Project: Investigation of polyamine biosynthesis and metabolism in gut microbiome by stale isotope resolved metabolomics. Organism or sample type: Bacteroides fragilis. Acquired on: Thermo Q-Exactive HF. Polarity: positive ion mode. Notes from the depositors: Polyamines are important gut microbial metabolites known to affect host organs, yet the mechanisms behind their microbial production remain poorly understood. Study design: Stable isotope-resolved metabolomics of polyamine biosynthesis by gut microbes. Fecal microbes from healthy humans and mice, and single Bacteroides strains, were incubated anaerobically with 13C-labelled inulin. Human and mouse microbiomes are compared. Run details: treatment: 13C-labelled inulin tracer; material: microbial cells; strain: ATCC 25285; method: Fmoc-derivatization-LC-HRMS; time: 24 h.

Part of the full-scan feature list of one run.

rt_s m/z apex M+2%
576 374.1362 3.6e6 -
576 209.0641 2.1e6 -
576 82.5377 2.0e6 -
576 125.9864 2.0e6 -
576 348.1207 1.2e6 -
576 572.2730 3.7e6 -
576 110.0203 2.2e6 -
576 375.1679 1.7e6 -
576 97.9918 9.7e5 -
576 111.0205 9.5e5 -
576 606.2094 8.1e5 -
577 572.7065 1.0e6 -
577 588.2467 8.2e5 -
577 132.1019 5.2e6 -
577 425.1053 1.2e6 -
578 350.1498 1.9e6 -
578 586.7038 1.7e6 -
578 393.6320 1.7e6 -
578 353.1578 1.0e6 -
578 799.7824 8.9e5 -
578 541.1282 8.0e5 -
578 780.7791 1.9e6 -
578 222.5596 1.7e6 -
578 431.2311 1.1e6 -
579 234.0677 3.0e6 -
579 407.6296 2.2e6 -
579 304.8719 2.0e6 -
579 120.0748 1.1e6 -
579 569.7121 9.0e5 -
579 813.7805 3.3e6 -
579 90.0555 2.4e6 -
579 763.7863 1.3e6 -
580 407.1278 4.1e6 -
580 833.2851 1.3e6 -
580 815.2858 1.1e6 -
581 600.7013 4.6e6 -
581 412.1427 4.4e6 -
581 409.2488 2.1e6 -
581 224.1282 1.8e6 -
581 620.2069 1.7e6 -
581 357.2789 1.4e6 -
581 165.4681 1.2e6 -
581 166.7080 1.0e6 -
581 178.0732 1.0e6 -
581 83.0327 8.3e5 -
582 713.3222 7.8e6 -
582 390.1358 7.3e6 -
582 131.0493 6.5e6 -
582 814.7833 2.8e6 -
582 179.0975 1.8e6 -
582 780.4464 1.2e6 -
582 576.2224 1.1e6 -
582 163.0390 1.1e6 -
582 786.7873 1.1e6 -
582 193.6702 8.8e5 -
582 79.0550 8.3e5 -
582 601.2031 5.9e6 -
582 406.1846 4.9e6 -
582 797.2838 3.7e6 -
582 77.0394 1.3e6 -
582 852.2589 1.0e6 -
582 179.0686 8.9e5 -
583 179.2219 2.6e6 -
583 192.0656 2.2e6 -
583 178.9485 1.6e6 -
583 148.0758 1.4e6 -
583 342.1491 1.0e6 -
583 813.2482 7.6e6 17
583 166.0781 4.2e6 -
583 433.2123 3.9e6 -
583 743.3265 3.4e6 -
583 461.2072 2.7e6 -
583 442.0739 1.4e6 -
583 389.2053 1.2e6 -
583 86.1431 9.8e5 -
584 120.0862 2.6e6 -
584 166.0764 2.1e6 -
584 168.0903 2.1e6 -
584 177.0700 1.9e6 -
584 304.8772 1.8e6 -
584 829.2205 1.7e6 -
584 77.0396 1.7e6 -
584 102.0469 1.5e6 -
584 128.0497 1.5e6 -
584 419.1369 1.4e6 -
584 175.0869 1.3e6 -
584 82.3672 1.1e6 -
584 222.1126 1.0e6 -
584 144.9822 7.8e6 -
584 583.7093 7.3e6 -
584 149.0599 4.8e6 -
584 166.0798 4.0e6 -
584 453.2389 3.8e6 -
584 107.0495 3.5e6 -
584 304.8744 2.5e6 -
584 178.3936 1.9e6 -
584 179.7816 1.7e6 -
584 715.3284 1.6e6 -
584 166.0729 1.5e6 -
584 176.0625 1.5e6 -
584 193.6749 1.1e6 -
584 120.0892 1.0e6 -
584 190.0863 9.9e5 -
584 120.4630 8.1e5 -
584 483.1003 8.0e5 -
585 777.2788 7.2e6 -
585 778.7873 2.1e6 -
585 119.0732 1.2e6 -
586 764.3013 2.3e6 -
586 558.7285 1.7e6 -
586 152.0624 1.0e6 -
586 82.3684 9.8e5 -
586 178.0962 9.7e5 -
586 786.2863 9.2e5 -
586 103.9561 8.0e5 -
586 179.0930 5.4e6 -
586 158.0814 4.4e6 -
586 165.0701 3.2e6 -
586 752.8032 1.3e6 -
586 78.5925 9.1e5 -
587 179.0949 6.5e6 -
587 761.2934 4.7e6 -
587 131.0898 3.9e6 -
587 449.2801 3.4e6 -
587 567.7204 3.3e6 -
587 735.3101 1.2e6 -
587 475.2211 1.2e6 -
587 286.2744 1.1e6 -
587 473.2441 8.8e5 -
587 584.2108 5.4e6 -
587 112.0761 5.0e6 -
587 542.2380 1.3e6 -
587 78.5912 1.1e6 -
587 374.1598 8.4e5 -
588 714.3254 3.9e6 -
588 308.1647 1.7e6 -
588 559.2300 1.4e6 -
588 724.3594 1.2e6 -
588 408.0896 1.1e6 -
588 227.0841 1.1e6 -
588 454.2420 9.6e5 -
588 745.2779 4.2e6 -
588 763.2989 3.9e6 -
588 132.0964 2.1e6 -
588 133.0992 1.6e6 -
588 780.3973 1.4e6 -
588 796.2391 1.0e6 -
589 726.3063 8.2e6 -
589 729.3149 5.4e6 13
589 779.2630 5.0e6 -
589 403.2210 3.4e6 -
589 727.8114 2.3e6 -
589 132.1069 1.9e6 -
589 753.3049 1.6e6 -
589 179.0996 1.6e6 -
589 796.7864 1.4e6 -
589 523.2119 1.4e6 -
589 762.2549 1.4e6 -
589 306.1490 1.2e6 -
589 735.8110 1.2e6 -
589 373.6453 6.2e6 -
589 761.7953 2.0e6 -
589 318.1127 1.1e6 -
589 247.1442 7.8e5 -
590 752.3011 1.1e6 -
590 400.1296 7.8e5 -
591 780.2680 1.9e6 -
591 541.7364 1.6e6 -
591 120.0861 1.1e6 -
591 762.2935 8.7e5 -
591 379.1611 8.7e5 -
591 727.3094 5.0e6 -
591 550.7282 3.8e6 -
591 170.0966 2.9e6 -
591 761.2521 2.3e6 -
591 568.2217 1.2e6 -
592 134.1088 1.3e6 -
592 210.0853 8.9e5 -
592 99.5316 4.1e6 -
592 443.2332 3.8e6 -
593 332.1282 3.4e6 -
593 238.2167 3.4e6 -
593 237.5888 2.7e6 -
593 465.2150 2.4e6 -
593 795.2366 1.4e6 -
593 304.8765 1.0e6 -
594 166.0799 9.3e5 -
595 209.0868 3.0e6 -
595 360.1207 1.6e6 -
595 449.1161 1.2e6 -
595 717.3259 1.0e6 -
595 437.1936 9.1e5 -
595 718.3259 8.1e5 -
595 226.5825 4.0e6 -
595 348.1214 1.1e6 -
595 407.6297 8.0e5 -
596 214.5727 3.6e6 -
596 225.0616 2.6e6 -
596 179.1002 8.0e5 -
597 661.3592 1.0e6 -
